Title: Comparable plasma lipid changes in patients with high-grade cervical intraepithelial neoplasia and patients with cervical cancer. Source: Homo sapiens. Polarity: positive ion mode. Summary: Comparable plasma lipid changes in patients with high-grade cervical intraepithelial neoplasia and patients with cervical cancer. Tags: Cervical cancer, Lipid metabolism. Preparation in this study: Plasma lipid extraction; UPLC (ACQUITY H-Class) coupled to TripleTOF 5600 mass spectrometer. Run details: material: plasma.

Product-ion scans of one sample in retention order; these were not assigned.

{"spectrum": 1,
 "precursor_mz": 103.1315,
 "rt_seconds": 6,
 "Mz": [58.985,60.047,60.051,60.060,60.082,61.050,61.087,103.131],
 "RelativeIntensity": [6,14,14,6,6,17,6,100]}

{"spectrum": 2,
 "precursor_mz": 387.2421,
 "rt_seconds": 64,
 "Mz": [59.060,59.065,102.134,107.079,127.045,127.148,133.095,159.119,173.125,185.118,226.158,256.177,286.136,327.213,387.240,387.245],
 "RelativeIntensity": [17,11,5,5,5,5,5,5,5,5,5,5,5,28,50,100]}

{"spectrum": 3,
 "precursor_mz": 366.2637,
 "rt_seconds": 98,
 "Mz": [88.111,88.115,279.099,325.177,349.288,366.268],
 "RelativeIntensity": [61,100,11,11,11,61]}

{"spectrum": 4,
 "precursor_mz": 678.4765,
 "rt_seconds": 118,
 "Mz": [255.113,466.845,582.803,603.337,603.785,604.949,616.274,616.769,616.917,617.292,618.205,618.697,618.820,678.470,678.477,678.485],
 "RelativeIntensity": [5,5,5,5,5,5,5,5,5,5,5,5,5,50,100,72]}

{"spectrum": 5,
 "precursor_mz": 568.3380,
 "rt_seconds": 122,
 "Mz": [177.111,184.070,439.863,467.120,506.236,506.366,506.869,507.114,508.183,508.352,508.996,568.330,568.337],
 "RelativeIntensity": [5,11,5,5,5,5,5,5,5,5,5,39,100]}

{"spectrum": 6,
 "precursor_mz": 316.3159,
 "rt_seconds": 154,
 "Mz": [59.065,256.964,299.264,299.283,299.293,299.298,299.303,316.316],
 "RelativeIntensity": [11,17,22,33,28,28,28,100]}

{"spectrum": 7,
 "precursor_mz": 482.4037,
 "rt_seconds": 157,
 "Mz": [89.064,465.130,465.362,465.374,465.383,465.392,482.397,482.407],
 "RelativeIntensity": [6,11,11,29,18,18,88,100]}

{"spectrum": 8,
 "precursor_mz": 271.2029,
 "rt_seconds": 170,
 "Mz": [57.077,254.249,271.205],
 "RelativeIntensity": [24,49,100]}

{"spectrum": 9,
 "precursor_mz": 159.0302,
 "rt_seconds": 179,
 "Mz": [54.989,98.975,98.979,101.104,159.028,159.034],
 "RelativeIntensity": [10,100,57,6,29,23]}

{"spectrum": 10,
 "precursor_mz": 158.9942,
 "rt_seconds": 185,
 "Mz": [54.991,98.971,98.975,98.981,98.986,99.977,158.991,158.996],
 "RelativeIntensity": [7,33,100,39,16,6,19,32]}

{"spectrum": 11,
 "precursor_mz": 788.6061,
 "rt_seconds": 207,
 "Mz": [221.140,414.305,716.853,726.170,726.585,727.004,788.604,788.616],
 "RelativeIntensity": [4,4,4,4,4,4,63,100]}

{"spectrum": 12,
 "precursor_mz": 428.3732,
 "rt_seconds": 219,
 "Mz": [59.065,88.113,428.374,428.379],
 "RelativeIntensity": [5,15,90,100]}

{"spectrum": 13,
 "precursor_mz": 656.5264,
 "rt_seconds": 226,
 "Mz": [221.146,639.302,639.499,656.521,656.536],
 "RelativeIntensity": [3,6,6,76,100]}

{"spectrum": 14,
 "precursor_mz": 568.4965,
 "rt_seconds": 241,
 "Mz": [126.132,533.473,551.440,551.473],
 "RelativeIntensity": [20,39,100,61]}

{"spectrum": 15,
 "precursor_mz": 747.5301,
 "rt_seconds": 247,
 "Mz": [703.805,747.520,747.539],
 "RelativeIntensity": [11,50,100]}

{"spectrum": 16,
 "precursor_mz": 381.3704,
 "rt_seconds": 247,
 "Mz": [59.062,254.281,271.289,272.286,272.298,345.322,346.326,346.331,346.347,364.334,364.339,364.345,364.353,364.361,381.368,381.376],
 "RelativeIntensity": [11,22,11,17,28,22,28,33,22,39,100,78,50,28,83,61]}

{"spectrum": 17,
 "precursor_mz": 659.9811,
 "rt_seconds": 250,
 "Mz": [71.086,651.458,659.975,659.986],
 "RelativeIntensity": [3,10,77,100]}

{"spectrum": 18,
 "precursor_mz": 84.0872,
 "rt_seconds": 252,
 "Mz": [84.043,84.082],
 "RelativeIntensity": [11,100]}

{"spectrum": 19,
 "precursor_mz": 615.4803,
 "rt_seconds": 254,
 "Mz": [598.454,606.938,607.433,615.475,615.486],
 "RelativeIntensity": [16,16,16,100,50]}

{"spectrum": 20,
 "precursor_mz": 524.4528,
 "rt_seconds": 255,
 "Mz": [89.062,507.419,524.447,524.457],
 "RelativeIntensity": [5,29,52,100]}

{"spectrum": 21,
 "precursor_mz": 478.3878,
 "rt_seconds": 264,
 "Mz": [59.066,88.113,88.115,88.122,464.393,478.384,478.390],
 "RelativeIntensity": [4,55,48,9,4,100,62]}

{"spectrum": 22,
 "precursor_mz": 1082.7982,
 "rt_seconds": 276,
 "Mz": [869.800,993.721,995.321,1020.773,1021.107,1023.036,1082.786,1082.805],
 "RelativeIntensity": [5,5,5,5,5,11,100,73]}

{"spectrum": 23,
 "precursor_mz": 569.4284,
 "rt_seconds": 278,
 "Mz": [339.261,477.366,552.460,569.422],
 "RelativeIntensity": [9,19,14,100]}

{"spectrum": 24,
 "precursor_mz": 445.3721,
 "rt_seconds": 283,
 "Mz": [59.061,341.012,427.368,428.320,429.078],
 "RelativeIntensity": [100,64,64,32,64]}

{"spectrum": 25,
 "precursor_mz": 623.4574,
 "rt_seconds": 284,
 "Mz": [59.065,623.461],
 "RelativeIntensity": [4,100]}

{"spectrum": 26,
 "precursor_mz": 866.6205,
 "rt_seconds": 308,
 "Mz": [350.245,866.615,866.628],
 "RelativeIntensity": [5,100,95]}

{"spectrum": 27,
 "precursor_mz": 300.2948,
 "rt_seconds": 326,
 "Mz": [133.084,177.105,283.164,283.171,283.178,283.268,300.293],
 "RelativeIntensity": [14,9,36,100,77,9,18]}

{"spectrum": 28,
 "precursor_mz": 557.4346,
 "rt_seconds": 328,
 "Mz": [59.068,548.895,557.429,557.435,557.442],
 "RelativeIntensity": [5,9,100,57,91]}

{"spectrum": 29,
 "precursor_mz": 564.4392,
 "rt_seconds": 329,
 "Mz": [130.959,161.077,520.890,564.433,564.439,564.446],
 "RelativeIntensity": [5,5,10,100,95,85]}

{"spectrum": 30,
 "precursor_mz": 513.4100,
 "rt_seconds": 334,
 "Mz": [59.058,71.088,414.264,428.434,428.850,428.905,453.181,453.220,469.881,513.404,513.416],
 "RelativeIntensity": [3,3,3,3,3,3,3,3,7,100,46]}
